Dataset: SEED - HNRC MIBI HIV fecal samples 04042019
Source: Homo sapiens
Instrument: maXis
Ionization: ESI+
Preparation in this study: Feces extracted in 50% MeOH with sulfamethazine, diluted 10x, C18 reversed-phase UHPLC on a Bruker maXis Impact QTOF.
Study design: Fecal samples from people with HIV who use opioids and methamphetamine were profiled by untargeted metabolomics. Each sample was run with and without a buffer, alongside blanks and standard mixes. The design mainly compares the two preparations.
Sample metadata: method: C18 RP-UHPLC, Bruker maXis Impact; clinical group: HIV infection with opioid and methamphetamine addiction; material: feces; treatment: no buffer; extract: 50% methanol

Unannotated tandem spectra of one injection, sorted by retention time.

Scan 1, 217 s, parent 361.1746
361.1698;15
359.1488;4
345.2074;5
290.1331;6
273.1208;12
262.1255;6
260.1114;5
255.1104;8
253.1098;5
237.1596;14
236.0854;4
226.0829;6
222.0965;5
221.1354;21
220.1327;100
218.1157;4
208.0987;5
207.1207;5
206.1155;6
204.0640;15
203.0702;4
202.1066;4
199.1233;4
194.1142;13
192.1009;4
188.0714;4
179.0729;5
167.0902;6
166.0890;5
164.0712;4
160.1119;22
134.0938;4
126.0879;6
122.0949;4
120.0788;5
83.0848;4

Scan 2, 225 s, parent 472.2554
472.2582;13
470.7414;3
470.2364;4
470.2039;3
470.1561;3
469.3106;5
430.2189;7
389.1462;2
350.1306;3
349.1785;3
348.1726;23
347.1707;100
346.1668;4
343.1665;3
329.1544;5
329.1256;3
310.0950;3
303.1774;4
301.1629;8
289.1617;3
288.1427;2
287.1482;3
222.1152;3
182.0906;10
181.1032;3
180.1004;17
168.0755;10
166.0867;4
148.0755;3
139.0388;3
138.0923;3
136.0827;5
126.0895;3
124.0785;2
120.0792;6
110.0699;2

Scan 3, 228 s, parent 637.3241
637.3235;43
513.2401;5
512.2383;12
470.2614;7
469.2565;20
468.2488;3
346.1782;2
345.1763;20
344.1729;100
343.1652;37

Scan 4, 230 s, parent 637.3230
637.3229;42
634.8470;4
634.3446;6
633.8397;7
513.2418;4
512.2383;17
471.2648;2
470.2613;7
469.2563;21
468.2435;2
346.1800;3
345.1761;22
344.1721;100
343.1645;38
180.1012;3

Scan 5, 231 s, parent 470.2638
470.2645;44
468.3065;6
468.2474;4
347.1902;4
346.1830;21
345.1806;100
344.1729;42
343.1638;6
327.1715;2
303.1703;3
286.1634;3
285.1595;9
272.1498;3
271.1440;3
182.0910;10
180.1003;8
178.0869;4
166.0847;17
156.0764;7
152.0686;2
126.0898;5
110.0695;4
83.0844;3

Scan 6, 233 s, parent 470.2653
470.2643;63
468.3064;6
347.1862;3
346.1841;23
345.1802;100
344.1717;12
303.1714;2
285.1591;6
272.1522;2
180.1011;5
166.0854;10
156.0756;3
126.0906;7

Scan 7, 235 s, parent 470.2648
470.2649;57
468.3051;4
347.1865;2
346.1833;24
345.1802;100
344.1722;6
303.1695;2
285.1583;5
272.1517;3
180.1008;7
166.0858;11
156.0751;2
126.0896;5
110.0698;2
83.0851;3

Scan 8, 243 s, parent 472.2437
348.1611;5
347.1584;20
304.1728;3
303.1695;14
181.1047;14
180.1009;100
168.1003;5
168.0639;7
124.0750;5

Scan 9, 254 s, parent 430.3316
430.3313;100
428.3125;1
428.2510;1
427.3010;1
415.3308;1
414.3356;4
412.3218;2
274.2257;2
273.2204;7
256.2160;1
255.2110;4
228.1041;1
215.1785;1
187.1310;1
180.0997;1
168.1046;1
163.1134;1
162.1343;1
162.0917;1
161.1320;8
159.1158;1
158.1161;1
156.1012;1
147.1167;1
145.0998;1
140.1064;1
133.1019;1
129.0734;2
128.0697;24
126.0915;1
122.0955;1
116.0685;1
110.0639;1
107.0828;1
105.0701;1
100.0758;4

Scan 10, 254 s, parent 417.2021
417.2014;11
415.3405;6
414.3343;13
295.1422;6
294.1293;3
293.1215;24
292.1170;100
291.1053;3
275.1154;3
274.1068;16
264.1229;5
256.0936;4
250.1066;5
246.1088;4
238.0156;3
233.1024;8
232.0968;47
220.0949;11
219.0862;3
218.0802;14
204.1012;11
193.1091;3
188.0699;3
180.0996;18
178.0881;3
176.1031;8
168.1003;5
162.0895;3
160.0755;5
148.1116;3
148.0767;3
136.1117;5
134.0949;5
126.0908;8
120.0784;4
83.0832;3

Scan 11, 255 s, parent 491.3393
489.2491;6
488.3169;4
475.3679;4
474.3517;17
473.3433;25
472.3405;100
437.3057;8
396.3263;4
368.1292;4
367.1263;6
301.1509;4
299.2450;4
299.1207;4
293.1897;4
290.1625;7
217.0738;6
213.1669;4
203.1392;6
201.1626;5
199.1475;7
191.1429;5
188.0679;6
187.1459;9
180.1010;7
175.1497;7
173.1297;9
168.1017;6
163.1462;4
163.1087;6
161.1292;6
145.1002;9
137.0597;5
133.0984;5
131.0826;5
128.0710;10
107.0838;7

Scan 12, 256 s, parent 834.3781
595.3536;3
531.1973;6
530.1948;20
306.1869;3
305.1849;13
181.1049;18
180.1010;100
166.0872;3
126.0916;3
120.0779;4
86.0954;2

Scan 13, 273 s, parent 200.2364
200.2367;100
116.1414;23

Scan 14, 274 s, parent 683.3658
631.3497;8
595.3466;11
546.2608;4
506.2617;4
470.2739;5
393.1982;9
392.1943;3
391.1844;12
389.1693;3
375.1932;7
345.1796;9
344.1771;3
333.1813;11
329.1828;6
320.2032;5
319.1996;19
304.1739;9
303.1705;35
293.1853;12
269.1202;4
268.1146;22
267.1053;20
266.1014;100
250.1071;10
248.0887;6
232.0947;7
220.0955;13
210.1137;3
204.1016;21
194.1173;25
192.1017;10
180.1007;9
168.1002;8
126.0901;9
120.0789;4
86.0949;3

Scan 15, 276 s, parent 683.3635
681.3467;3
631.3412;4
595.3492;7
563.2828;4
494.2721;4
470.2654;5
393.1985;7
392.1845;5
391.1873;18
389.1703;3
375.1908;3
357.1824;4
345.1801;5
343.1605;3
333.1822;5
329.1864;4
320.2013;6
319.2020;26
304.1716;5
303.1704;27
301.1549;3
293.1853;9
269.1202;4
268.1156;12
267.1054;14
266.1022;100
250.1083;8
220.0968;7
204.1015;19
195.1211;5
194.1159;36
192.1004;8
180.1009;11
176.1075;4
168.1003;7
126.0898;9

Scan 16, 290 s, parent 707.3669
707.3651;100
705.3485;5
690.3574;1
689.3552;4
671.3412;2
596.3533;1
595.3493;4
584.2877;3
583.2845;11
582.2814;33
581.2686;4
580.2645;9
568.2659;2
565.2750;4
564.2714;9
546.2595;3
522.2587;5
505.2499;1
504.2499;2
470.2626;2
458.2006;3
457.1967;13
456.1881;3
455.1793;3
440.1895;3
439.1861;11
421.1757;3
415.1859;1
397.1752;3
393.1792;1
379.1640;1
344.1722;1
343.1636;1
291.1050;1
290.1024;9
180.1016;1

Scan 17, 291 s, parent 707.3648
707.3660;100
705.3495;9
689.3574;4
671.3463;2
596.3513;3
595.3502;11
584.2878;3
583.2854;14
582.2814;35
581.2716;7
580.2652;16
565.2729;4
564.2709;11
546.2605;3
522.2568;4
504.2471;3
471.2693;2
470.2653;4
458.2011;6
457.1973;16
456.1871;7
455.1831;7
440.1879;5
439.1854;13
422.1832;2
421.1768;4
397.1810;5
379.1663;3
345.1784;2
344.1719;2
343.1609;2
292.1200;2
290.1025;12
272.0892;2
150.0894;2
126.0905;2

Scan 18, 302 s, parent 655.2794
655.2778;100
653.2847;6
652.4109;14
652.3521;7
470.2696;5
361.1684;5
343.1677;6
341.1592;6
305.1985;5
238.1073;13
235.1075;6
168.1008;7
129.1006;10
126.0924;5
125.0743;5

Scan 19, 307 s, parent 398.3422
398.3420;100
157.0995;2

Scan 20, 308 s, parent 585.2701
585.2703;100
583.2563;3
569.2640;1
568.2626;3
567.2595;10
558.0194;1
556.2257;1
549.2515;1
542.3212;1
541.3113;1
526.2479;1
525.2497;4
508.2401;1
507.2394;2
464.2256;1
453.2255;1
452.2213;1
449.2067;1
420.2266;2
419.2225;1
418.2122;1
405.2045;1
402.2264;1
345.1332;2
344.1327;9
343.1289;30
327.1309;1
325.1173;1
299.1406;2
297.1248;2
284.1131;2
283.1076;2
255.1487;1
254.1358;8
253.1333;38
253.0972;1

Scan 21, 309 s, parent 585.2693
585.2706;59
583.2551;82
567.2637;4
565.2464;2
523.2354;2
507.2397;2
344.1310;4
343.1282;17
299.1374;11
298.1259;20
297.1228;100
285.1218;2
269.1269;3
254.1362;5
253.1328;29

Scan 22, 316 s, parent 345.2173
345.2137;29
328.1924;5
327.2069;5
326.2073;6
299.2051;4
287.2072;5
286.1973;22
285.1953;100
284.2006;33
282.1847;7
256.2621;6
220.0775;8
219.0763;27
216.0654;14
207.0730;10
206.0674;14
205.0561;5
201.0683;7
199.0856;4
198.0898;6
190.0501;4
187.0869;12
186.0802;5
185.0692;16
184.0750;32
172.0375;11
170.0588;7
161.0697;14
160.0605;9
159.0659;4
158.0605;4
147.0562;18
146.0583;56

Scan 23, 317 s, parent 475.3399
475.3391;100
473.3226;17
472.3032;7
449.2571;8
431.2691;5
413.2351;5
204.0650;5
203.1432;5
188.0701;6
180.1010;6
177.0880;6
159.1160;6
135.1151;7
121.1002;5

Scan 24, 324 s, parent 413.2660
413.2672;100
411.2496;2
410.3078;1
357.2802;2
215.1806;2
199.1470;2
191.1433;2
161.1318;3
159.1173;3
147.1172;2
145.0992;1
109.0995;2
105.0692;1
81.0716;1

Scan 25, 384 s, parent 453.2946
453.2949;100
435.2800;8
366.2610;29
203.1769;5
175.1092;6
155.0109;16
133.1033;5
128.0303;14
109.1019;7
107.0866;6

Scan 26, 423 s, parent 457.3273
457.3304;82
455.3343;78
357.2305;8
345.2344;9
340.2295;5
339.2227;14
321.2046;10
166.0953;5
165.0895;100
145.1021;5
137.0933;6
133.0884;7
115.0347;5
93.0672;5

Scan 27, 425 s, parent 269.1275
239.1169;43
230.1119;8
228.1147;3
221.1037;4
220.0992;4
218.1116;27
216.1143;16
215.0890;5
213.0900;7
210.1118;22
209.1062;100
208.0988;14
207.0911;4
206.0841;3
204.1180;3
203.1065;7
202.0987;50
201.0905;42
200.0852;5
197.1064;4
196.0989;7
195.0906;22
194.0824;31
193.0788;6
189.0926;3
188.0836;12
187.0763;8
186.0718;3
183.0944;3
181.0812;5
169.0766;3
119.0708;4

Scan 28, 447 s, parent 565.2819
565.2812;100
549.3756;1
548.3822;2
536.2407;1
509.2798;1
508.2684;1
507.2592;1
506.2669;4
449.2773;1

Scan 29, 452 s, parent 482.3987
482.3998;100
466.3937;4
465.3925;17
464.3900;48

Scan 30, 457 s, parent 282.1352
253.1293;4
252.1243;88
243.1202;16
241.1208;6
235.1197;4
234.1134;4
233.1048;4
232.1240;3
231.1189;29
230.1272;3
229.1218;34
228.0965;5
226.0982;5
223.1193;27
222.1142;100
221.1079;11
219.0928;3
216.1125;7
215.1061;32
214.0978;27
213.0950;3
209.1064;8
208.0980;19
207.0916;30
206.0872;7
202.0985;3
201.0916;8
200.0827;10
199.0777;4
196.1010;3
195.0935;4
194.0845;5
193.0774;3
168.0774;2

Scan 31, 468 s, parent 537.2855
537.2847;100
523.2768;4
522.2624;10
510.2947;18
509.2914;40
494.2307;3
479.2583;6
438.2747;5
437.2728;10
423.2488;4
282.2751;4
142.0249;4

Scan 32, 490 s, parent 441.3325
441.3315;100
439.3971;3
305.2821;12
165.0901;9
160.9839;4
159.0294;4
158.0324;18

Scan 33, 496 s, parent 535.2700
535.2691;100
533.2523;2
521.2521;1
520.2614;1
517.2599;1
509.2899;2
508.2789;4
507.2784;11
506.2344;2
463.2872;1
463.2500;1
449.2255;1
448.2162;1
447.2180;6
436.2575;2
435.2526;5
434.2453;2
434.2179;2
433.2037;2
356.0739;1
355.0657;2
299.0620;2
281.0558;1
267.0003;2
165.0100;1
164.0079;13
142.0251;1
120.9654;15
95.0838;1

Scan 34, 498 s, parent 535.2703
535.2712;100
507.2781;12
507.2282;6
435.2575;6
434.2486;5
355.0733;9
285.0067;4
223.0635;6
164.0063;27
142.0253;8
120.9650;52

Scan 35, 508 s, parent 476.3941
476.3917;100
388.3810;7
387.3793;16
386.3760;57
369.3557;5
363.1683;6
307.1094;5
251.0440;5
184.8873;5

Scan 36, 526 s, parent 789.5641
789.5649;100
787.5631;1
416.2891;1
415.2806;4
398.2713;1
397.2683;3
184.0733;1
133.0840;1

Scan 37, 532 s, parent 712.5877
697.5916;2
696.5838;12
695.5814;51
694.5774;100
693.5680;12
692.5587;22
128.0697;11

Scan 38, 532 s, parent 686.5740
671.5664;3
670.5694;14
669.5630;54
668.5618;100
666.5518;3
357.2807;2
355.2634;4
256.2146;2
255.2101;4
128.0674;8

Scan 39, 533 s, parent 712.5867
696.5859;13
695.5804;52
694.5767;100
693.5660;7
692.5621;13
255.2105;2
128.0697;14

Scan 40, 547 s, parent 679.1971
677.5671;15
676.5653;32
511.2701;5
358.2826;10
357.2751;15
264.8465;11
229.1561;4
164.9204;8
142.9375;100
